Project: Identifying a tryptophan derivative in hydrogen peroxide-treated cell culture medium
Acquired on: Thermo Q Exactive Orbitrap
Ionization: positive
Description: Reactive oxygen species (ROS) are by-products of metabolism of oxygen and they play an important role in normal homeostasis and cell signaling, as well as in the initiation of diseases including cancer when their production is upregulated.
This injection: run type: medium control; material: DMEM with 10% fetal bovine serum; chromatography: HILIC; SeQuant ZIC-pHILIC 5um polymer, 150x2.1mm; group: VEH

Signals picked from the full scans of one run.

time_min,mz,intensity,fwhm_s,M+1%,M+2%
3.62,178.107,9.1e4,18,-,-
3.62,146.100,7.6e4,15,-,-
3.62,246.242,7.2e4,20,-,-
3.62,212.040,6.7e4,10,-,-
3.62,227.175,3.6e4,26,-,-
3.62,186.148,3.2e4,22,-,-
3.62,194.060,3.1e4,17,-,-
3.62,225.014,3.0e4,11,-,-
3.62,268.147,2.9e4,24,-,-
3.64,165.048,2.6e5,10,-,-
3.64,221.169,6.0e4,38,-,-
3.64,190.053,5.2e4,35,-,-
3.64,118.106,4.3e4,13,-,-
3.64,164.054,4.3e4,33,-,-
3.66,240.179,5.6e4,16,-,-
3.66,104.107,4.1e4,20,-,-
3.66,156.076,4.0e4,19,-,-
3.66,148.076,3.1e4,13,-,-
3.68,236.091,1.4e5,46,-,-
3.68,256.929,1.2e5,13,-,-
3.68,298.346,9.5e4,35,24,-
3.68,134.071,6.6e4,13,-,-
3.68,255.921,4.0e4,9,-,-
3.68,184.144,3.9e4,9,-,-
3.68,130.159,3.9e4,35,-,-
3.68,191.091,3.8e4,7,-,-
3.68,256.058,3.6e4,190,-,-
3.68,199.169,3.4e4,194,-,-
3.68,171.076,3.4e4,23,-,-
3.68,226.180,2.7e4,13,-,-
3.70,142.086,2.7e5,15,-,-
3.70,267.144,1.9e5,31,-,-
3.70,195.059,8.3e4,14,-,-
3.70,168.061,3.3e4,29,-,-
3.70,182.092,3.2e4,24,-,-
3.70,126.077,3.2e4,40,-,-
3.70,126.091,3.1e4,35,-,-
3.70,295.209,3.0e4,177,-,-
3.70,113.060,2.8e4,31,-,-
3.72,258.927,4.9e4,14,-,-
3.72,208.154,2.7e4,19,-,-
3.74,195.173,3.6e5,14,8,-
3.74,212.206,5.5e4,14,-,-
3.74,141.102,3.7e4,29,-,-
3.74,148.041,3.3e4,19,-,-
3.76,152.016,2.2e5,10,-,-
3.76,124.076,4.1e4,26,-,-
3.76,355.302,3.0e4,41,-,-
3.76,84.045,3.0e4,111,-,-
3.78,222.052,1.5e5,15,-,-
3.78,103.087,8.9e4,19,-,-
3.78,213.094,2.8e4,10,-,-
3.81,143.081,6.8e4,20,-,-
3.81,208.117,6.2e4,25,-,-
3.81,129.066,4.7e4,30,-,-
3.81,176.070,2.8e4,58,-,-
3.83,218.080,3.3e4,53,-,-
3.85,223.949,1.4e5,52,-,-
3.87,257.098,8.2e4,29,-,-
3.87,225.947,5.7e4,59,-,-
3.87,153.065,3.2e4,23,-,-
3.87,78.956,2.9e4,50,-,-
3.89,252.143,3.1e5,31,-,-
3.89,167.993,2.0e5,13,-,-
3.89,151.129,1.5e5,5,-,-
3.89,138.066,9.5e4,17,-,-
3.89,162.112,2.7e4,19,-,-
3.89,194.154,2.6e4,13,-,-
3.91,168.082,7.4e4,9,-,-
3.93,151.061,1.4e5,9,-,-
3.93,173.071,3.2e4,19,-,-
3.96,253.147,3.7e4,29,-,-
3.96,168.946,3.5e4,41,-,-
3.98,270.314,1.4e5,34,21,-
3.98,147.055,5.1e4,19,-,-
3.98,146.081,4.6e4,20,-,-
4.00,157.170,4.9e4,34,-,-
4.00,137.071,2.8e4,46,-,-
4.03,173.078,1.7e5,25,-,-
4.03,107.071,1.5e5,50,-,-
4.03,110.060,4.7e4,34,-,-
4.03,144.102,3.5e4,25,-,-
4.05,157.097,3.9e4,41,-,-
4.07,151.130,2.4e5,25,7,-
4.07,81.045,9.0e4,27,-,-
4.07,120.056,7.4e4,14,-,-
4.07,175.086,2.8e4,22,-,-
4.10,151.062,2.4e5,21,7,-
4.10,151.131,1.5e5,15,11,-
4.10,150.995,5.0e4,16,-,-
4.10,151.197,4.9e4,13,-,-
4.10,90.064,4.8e4,26,-,-
4.10,132.065,3.3e4,25,-,-
4.10,282.109,2.9e4,31,-,-
4.13,151.033,2.3e5,13,-,-
4.13,168.163,9.1e4,16,-,-
4.13,175.107,5.8e4,26,-,-
4.15,174.022,4.5e4,38,-,-
4.19,151.129,1.2e5,12,-,-
4.21,103.956,1.5e5,7,-,-
